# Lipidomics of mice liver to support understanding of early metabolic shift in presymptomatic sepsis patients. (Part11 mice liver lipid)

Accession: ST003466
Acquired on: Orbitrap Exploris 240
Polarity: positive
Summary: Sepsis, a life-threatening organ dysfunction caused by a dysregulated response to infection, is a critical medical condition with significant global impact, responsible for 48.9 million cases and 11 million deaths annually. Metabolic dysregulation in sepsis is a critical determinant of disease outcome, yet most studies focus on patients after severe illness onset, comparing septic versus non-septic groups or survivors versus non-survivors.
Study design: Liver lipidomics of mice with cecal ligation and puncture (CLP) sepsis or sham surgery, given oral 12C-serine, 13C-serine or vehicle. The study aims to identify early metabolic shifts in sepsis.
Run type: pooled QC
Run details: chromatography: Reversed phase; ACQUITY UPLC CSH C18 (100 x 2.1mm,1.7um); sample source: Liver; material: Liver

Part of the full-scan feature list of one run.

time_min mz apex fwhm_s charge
5.79 669.156 9.0e5 8 1
5.79 910.218 7.3e5 10 1
5.79 707.112 5.1e5 8 1
5.79 701.196 2.9e5 13 -
5.80 851.253 2.9e5 7 -
5.81 933.126 2.1e6 7 1
5.81 917.150 1.7e6 7 1
5.81 700.197 3.1e5 9 -
5.82 954.244 2.9e6 7 1
5.82 788.269 1.1e6 7 1
5.82 877.160 9.5e5 6 1
5.82 939.210 8.2e5 6 -
5.82 689.560 8.1e5 8 1
5.82 938.211 7.4e5 5 -
5.83 850.251 3.9e5 7 -
5.84 810.527 4.0e5 8 1
5.84 852.250 2.9e5 5 -
5.85 445.120 2.1e6 7 1
5.85 668.263 9.4e5 5 1
5.85 647.144 7.9e5 5 1
5.85 640.231 6.5e5 7 -
5.85 519.139 5.3e5 6 1
5.85 627.162 3.8e5 6 -
5.85 642.229 3.0e5 7 -
5.85 429.089 2.8e5 7 -
5.86 355.070 9.0e5 6 1
5.86 627.148 5.2e5 6 -
5.87 832.294 6.9e5 6 1
5.87 861.550 3.5e5 7 1
5.87 653.230 3.5e5 6 -
5.87 743.192 3.4e5 8 -
5.87 883.530 3.1e5 6 -
5.88 878.575 1.2e6 7 1
5.88 902.574 4.0e5 7 -
5.90 792.553 4.2e6 7 1
5.92 928.250 4.3e5 8 -
5.93 517.902 3.5e5 5 2
5.94 745.154 8.9e5 7 -
5.94 746.153 8.2e5 7 1
5.94 788.197 3.8e5 6 1
5.94 776.195 3.3e5 5 -
5.95 804.226 3.0e6 6 1
5.95 783.110 2.6e6 7 -
5.95 778.536 2.4e6 12 1
5.95 784.110 2.1e6 6 -
5.95 818.241 2.0e6 6 1
5.95 785.108 1.8e6 7 1
5.95 767.135 1.5e6 6 1
5.95 926.251 5.7e5 8 -
5.97 593.158 3.8e6 6 1
5.97 794.510 3.5e5 9 -
5.97 698.274 3.3e5 5 1
5.97 577.127 2.9e5 5 -
5.98 756.482 4.1e5 5 1
6.00 1000.195 4.3e5 5 1
6.00 1000.268 4.0e5 7 -
6.02 972.164 8.4e5 7 1
6.02 1001.268 4.4e5 7 1
6.02 1029.227 3.2e5 5 1
6.02 371.241 3.0e5 11 -
6.04 730.245 2.3e6 4 1
6.04 844.526 6.4e5 4 -
6.04 846.526 3.3e5 9 1
6.05 828.552 3.5e6 7 1
6.05 723.142 3.2e6 4 1
6.05 802.536 1.4e6 7 1
6.05 744.260 1.1e6 6 -
6.05 563.074 6.2e5 4 -
6.05 810.503 6.1e5 4 -
6.05 746.260 5.9e5 6 -
6.05 707.170 5.3e5 3 -
6.05 890.522 5.2e5 5 -
6.06 818.569 1.8e6 12 -
6.06 856.585 1.6e6 8 1
6.06 579.105 8.2e5 3 -
6.10 884.279 2.7e6 8 -
6.10 859.247 2.0e6 8 -
6.11 445.120 4.4e6 7 -
6.11 356.070 4.0e6 6 -
6.11 446.121 2.4e6 8 -
6.12 891.277 4.3e6 8 -
6.12 851.389 4.1e6 8 -
6.12 865.268 4.0e6 8 -
6.12 223.063 2.9e6 4 -
6.12 213.065 2.6e6 7 -
6.12 901.262 2.5e6 8 1
6.12 297.082 2.3e6 7 -
6.12 227.022 2.2e6 7 -
6.12 388.394 1.3e6 152 -
6.13 225.043 4.0e6 7 -
6.13 212.566 3.9e6 7 -
6.13 308.026 3.0e6 7 -
6.13 212.816 2.6e6 7 -
6.13 739.509 2.6e6 6 -
6.13 851.084 2.4e6 7 -
6.13 867.264 2.3e6 8 -
6.13 213.059 1.9e6 6 -
6.13 430.089 1.9e6 7 -
6.13 227.452 1.4e6 8 -
6.13 415.037 1.4e6 5 -
